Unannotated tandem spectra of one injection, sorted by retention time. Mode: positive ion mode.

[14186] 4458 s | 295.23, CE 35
<MZ>277.286 259.230 192.920 239.222 235.181 241.083 266.077 249.074 213.179 219.271 225.179</MZ>
<abundance>100 8 4 4 4 3 3 3 2 2 2</abundance>

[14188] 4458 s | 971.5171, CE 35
<MZ>580.206 318.946 741.671 486.138 835.784 954.965 895.554 304.176</MZ>
<abundance>100 87 52 52 52 43 35 17</abundance>

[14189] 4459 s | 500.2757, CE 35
<MZ>359.381 482.277 351.257 285.273 370.209 412.416</MZ>
<abundance>100 13 5 3 3 2</abundance>

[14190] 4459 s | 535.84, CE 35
<MZ>478.415 493.470 318.087 504.072 448.381 489.449 423.878</MZ>
<abundance>100 82 49 47 39 23 15</abundance>

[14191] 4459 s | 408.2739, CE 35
<MZ>390.173 261.239 243.244 147.958 362.185 130.008 372.307 285.249 366.078 318.923 279.208 326.138 337.212 355.313 344.341 366.988 269.000 352.147 299.900 298.028 265.191 373.342</MZ>
<abundance>100 49 35 26 22 20 14 9 7 6 6 6 5 5 5 5 5 5 5 4 4 4</abundance>

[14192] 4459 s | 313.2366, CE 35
<MZ>296.186 278.297 297.171 228.112 282.940 205.060 268.283 272.981 270.097 267.128</MZ>
<abundance>100 25 21 11 6 5 4 4 3 2</abundance>

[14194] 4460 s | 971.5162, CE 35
<MZ>935.717 918.566 688.073 351.139</MZ>
<abundance>100 46 37 11</abundance>

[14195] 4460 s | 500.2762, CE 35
<MZ>359.319 482.167</MZ>
<abundance>100 12</abundance>

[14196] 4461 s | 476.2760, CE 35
<MZ>336.332 335.327 459.266 458.522</MZ>
<abundance>100 42 9 6</abundance>

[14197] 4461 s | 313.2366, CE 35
<MZ>296.239 278.174 297.213 265.123 283.213 290.151 228.091 271.718 260.307 226.171 237.220</MZ>
<abundance>100 19 13 5 5 5 5 3 3 3 3</abundance>

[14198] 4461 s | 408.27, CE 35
<MZ>390.305 261.330 362.213 147.966 318.981 372.437 359.239 243.203 258.175 130.072 320.267 309.300 388.082 323.823 365.116 366.180 337.344 367.304 391.232 362.894 175.141 213.959</MZ>
<abundance>100 58 40 25 25 15 13 10 9 8 8 7 7 7 7 6 6 6 5 5 5 5</abundance>

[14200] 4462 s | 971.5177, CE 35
<MZ>956.602 824.012 675.356 645.305</MZ>
<abundance>100 80 28 23</abundance>

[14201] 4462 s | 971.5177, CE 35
<MZ>413.683 953.287</MZ>
<abundance>100 72</abundance>

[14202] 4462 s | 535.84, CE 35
<MZ>299.262 517.144 518.288 458.323 500.394 452.414 287.055 499.584 493.884 369.856 333.214 353.882 447.521</MZ>
<abundance>100 48 46 38 33 23 20 19 13 12 9 9 6</abundance>

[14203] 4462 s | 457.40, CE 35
<MZ>398.433 380.436 157.946 439.686 399.252 300.338 333.761</MZ>
<abundance>100 37 4 4 3 2 2</abundance>

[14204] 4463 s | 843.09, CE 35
<MZ>724.724 425.512 816.990 543.340 671.684 683.289</MZ>
<abundance>100 74 42 17 9 7</abundance>

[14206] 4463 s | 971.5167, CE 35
<MZ>625.866 954.579 701.207 400.969 533.386 293.201</MZ>
<abundance>100 97 63 23 18 14</abundance>

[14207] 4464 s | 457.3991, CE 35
<MZ>398.392 380.409 158.110 399.308</MZ>
<abundance>100 26 3 2</abundance>

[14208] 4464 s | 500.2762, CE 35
<MZ>360.369 483.292 358.966 329.187 440.006 479.324 369.369 197.911</MZ>
<abundance>100 30 18 9 7 5 4 3</abundance>

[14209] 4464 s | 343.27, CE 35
<MZ>325.328 185.069 179.080 276.093</MZ>
<abundance>100 4 2 2</abundance>

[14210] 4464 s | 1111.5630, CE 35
<MZ>1044.204</MZ>
<abundance>100</abundance>

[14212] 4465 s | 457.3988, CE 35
<MZ>398.357 380.330 157.937</MZ>
<abundance>100 33 4</abundance>

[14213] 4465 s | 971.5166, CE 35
<MZ>896.841 795.828 304.971 282.086 941.434 816.530 894.507</MZ>
<abundance>100 90 73 42 27 16 14</abundance>

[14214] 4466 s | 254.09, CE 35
<MZ>150.934 151.952 238.265 208.081 226.258 78.087 239.145 184.140 195.227 211.090 169.135 197.131 103.060 210.017 127.017 212.972 165.803</MZ>
<abundance>100 34 20 15 9 8 8 6 5 4 4 3 3 3 2 2 2</abundance>

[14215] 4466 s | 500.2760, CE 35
<MZ>360.290 359.140 483.368 453.680</MZ>
<abundance>100 19 5 3</abundance>

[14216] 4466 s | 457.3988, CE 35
<MZ>398.363 399.385 380.418 158.035 300.273</MZ>
<abundance>100 37 26 4 3</abundance>

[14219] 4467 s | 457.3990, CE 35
<MZ>398.386 399.445 380.351 381.386 157.968 439.513</MZ>
<abundance>100 34 27 11 4 2</abundance>

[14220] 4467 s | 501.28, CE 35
<MZ>360.316 483.286 359.388 492.342 492.955 388.391 491.731</MZ>
<abundance>100 17 15 6 6 2 2</abundance>

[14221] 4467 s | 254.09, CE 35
<MZ>152.134 226.135 150.900 153.821 129.000 210.011 238.248 207.947 182.165 149.040 178.086 239.075 167.173 133.178 144.933 162.191 210.929 234.201</MZ>
<abundance>100 25 19 17 16 15 14 10 9 9 9 8 8 7 6 4 4 3</abundance>

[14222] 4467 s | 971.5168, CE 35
<MZ>848.212 901.936 882.013 438.212 583.650 955.454 751.769 347.677 945.552 399.217 624.265 942.597</MZ>
<abundance>100 60 43 38 36 29 21 20 13 13 12 11</abundance>

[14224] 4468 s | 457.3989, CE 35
<MZ>398.396 399.445 380.332 381.368 158.000 439.657</MZ>
<abundance>100 37 28 9 5 2</abundance>

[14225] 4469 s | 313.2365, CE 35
<MZ>295.150 277.249 259.261 227.113 182.989</MZ>
<abundance>100 26 4 4 2</abundance>

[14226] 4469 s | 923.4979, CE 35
<MZ>423.375 887.048 725.033 835.925 566.645 691.556</MZ>
<abundance>100 40 35 31 19 13</abundance>

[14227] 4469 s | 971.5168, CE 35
<MZ>796.317 765.059 515.234 611.085 899.313 676.412</MZ>
<abundance>100 60 49 45 35 19</abundance>

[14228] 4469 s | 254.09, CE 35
<MZ>236.148 239.195 179.942 151.092 137.034 225.962 128.842 149.071 194.215 237.840</MZ>
<abundance>100 98 85 84 62 52 30 24 20 20</abundance>

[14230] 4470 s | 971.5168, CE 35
<MZ>935.619 732.628 958.132 778.979 820.962 826.516</MZ>
<abundance>100 62 57 51 36 30</abundance>

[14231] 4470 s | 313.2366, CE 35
<MZ>295.234 277.195 226.850 225.014 209.193</MZ>
<abundance>100 24 4 3 3</abundance>

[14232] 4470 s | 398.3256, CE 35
<MZ>340.288 255.750 238.258 382.332 149.125 270.158 358.125 163.150 156.965 227.960 381.387 242.238 229.271 283.263 284.133 172.153 154.077 303.276 268.826 367.799 339.354 115.045</MZ>
<abundance>100 85 77 44 42 38 36 33 28 25 25 25 21 19 18 18 16 16 14 11 10 9</abundance>

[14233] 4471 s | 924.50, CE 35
<MZ>887.286 906.579 582.385 914.908 423.340 726.353 782.810 656.552 600.362 714.796 424.124 567.900 566.299 682.519 826.646 450.481 625.529 862.955</MZ>
<abundance>100 96 63 52 47 37 36 30 26 25 25 16 16 15 14 12 10 5</abundance>

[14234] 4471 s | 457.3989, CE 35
<MZ>399.368 381.439 400.391 398.442</MZ>
<abundance>100 33 25 15</abundance>

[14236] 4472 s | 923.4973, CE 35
<MZ>727.094 467.271 902.486 633.294 566.993 553.685 546.748 566.329</MZ>
<abundance>100 81 64 46 45 38 31 20</abundance>

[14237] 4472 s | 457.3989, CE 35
<MZ>399.389 381.285</MZ>
<abundance>100 35</abundance>

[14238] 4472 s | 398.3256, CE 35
<MZ>340.177 238.259 283.215 220.013 381.260 219.166 158.093 168.128 227.995 382.348 241.301 284.205 339.345 301.321 255.248 368.240 369.094 125.043 270.188 275.313 227.178 269.171</MZ>
<abundance>100 41 36 30 26 25 23 20 15 14 13 13 12 9 8 8 8 7 7 7 7 6</abundance>

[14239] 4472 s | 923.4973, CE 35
<MZ>582.258 708.554 330.997 726.144 863.279 858.345 567.811 566.992 826.655 382.974 391.333</MZ>
<abundance>100 88 66 63 51 51 33 31 17 11 10</abundance>

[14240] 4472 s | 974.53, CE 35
<MZ>925.127 806.577 618.474 956.094 635.813 739.200 589.305 322.693</MZ>
<abundance>100 81 67 51 13 10 9 8</abundance>

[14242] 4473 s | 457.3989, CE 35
<MZ>399.360 381.357 400.443 398.422 380.404 382.390 158.049</MZ>
<abundance>100 24 20 16 5 4 2</abundance>

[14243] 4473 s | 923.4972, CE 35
<MZ>725.600 420.839 851.078 660.482 901.735 423.427 853.260</MZ>
<abundance>100 75 68 54 37 35 19</abundance>

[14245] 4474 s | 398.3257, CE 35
<MZ>339.229 340.287 238.190 237.249 219.241 381.270 255.146 269.181 283.245 220.160 297.351 284.221 240.991 156.938 358.077 158.062 256.321 270.090 227.111 353.181 386.787 167.033</MZ>
<abundance>100 71 64 56 40 38 33 32 27 25 22 22 21 19 16 16 12 12 11 11 11 10</abundance>

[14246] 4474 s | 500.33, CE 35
<MZ>359.297 482.269</MZ>
<abundance>100 8</abundance>

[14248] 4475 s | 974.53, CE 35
<MZ>892.675 876.475 827.558 363.370 491.004</MZ>
<abundance>100 100 73 53 16</abundance>

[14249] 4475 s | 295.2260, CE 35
<MZ>278.219 260.159 274.916 285.017 234.224 211.821 156.965</MZ>
<abundance>100 7 5 4 3 3 2</abundance>

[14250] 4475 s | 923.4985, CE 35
<MZ>846.969 564.695 568.601 424.288 600.514</MZ>
<abundance>100 57 38 23 11</abundance>

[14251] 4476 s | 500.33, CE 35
<MZ>359.304 482.294 285.346</MZ>
<abundance>100 6 2</abundance>

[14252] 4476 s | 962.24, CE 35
<MZ>296.184 540.717 643.895</MZ>
<abundance>100 92 88</abundance>

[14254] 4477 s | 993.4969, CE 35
<MZ>507.247 445.247 415.153 847.700 489.197 331.187 368.172 685.521 524.729 956.663 912.605 427.270 867.488 947.389 817.771</MZ>
<abundance>100 31 21 21 20 18 11 9 7 6 6 6 5 5 4</abundance>

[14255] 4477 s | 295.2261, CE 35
<MZ>278.292 260.256 277.298 242.226 175.941 273.137</MZ>
<abundance>100 11 9 2 2 2</abundance>

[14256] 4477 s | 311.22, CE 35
<MZ>293.217 275.204 237.083 255.106 253.202 251.135 209.008</MZ>
<abundance>100 11 8 8 7 3 2</abundance>

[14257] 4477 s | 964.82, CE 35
<MZ>946.757 942.617 495.761 507.301 819.457 347.256 415.277</MZ>
<abundance>100 84 81 54 53 30 18</abundance>

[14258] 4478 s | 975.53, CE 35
<MZ>957.045 813.817 958.531 877.359 751.384</MZ>
<abundance>100 58 35 30 27</abundance>

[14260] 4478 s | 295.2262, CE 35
<MZ>277.279 259.241 156.924 138.840 151.131</MZ>
<abundance>100 4 3 2 2</abundance>

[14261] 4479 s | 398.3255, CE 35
<MZ>237.242 241.274 219.241 339.273 380.131 153.064 255.013 166.996 144.162 157.022 148.995 269.230 283.294 135.134 163.160</MZ>
<abundance>100 84 68 63 49 41 37 33 33 29 21 20 13 10 4</abundance>

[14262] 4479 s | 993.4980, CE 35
<MZ>507.175 415.089 445.175 685.746 847.627 917.381 489.153 310.911 331.100 299.200 809.572 595.732 848.464 361.080 427.262 349.044 827.620</MZ>
<abundance>100 31 27 24 21 20 19 7 6 6 5 5 4 4 3 3 2</abundance>

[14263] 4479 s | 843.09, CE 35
<MZ>726.702 805.304 645.742 824.442</MZ>
<abundance>100 67 65 30</abundance>

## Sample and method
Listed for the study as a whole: food metagenome, blank sample
Mass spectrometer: LTQ-FT (Thermo Fisher Scientific)
Sample: food: Pork hum; organism: food metagenome
Title: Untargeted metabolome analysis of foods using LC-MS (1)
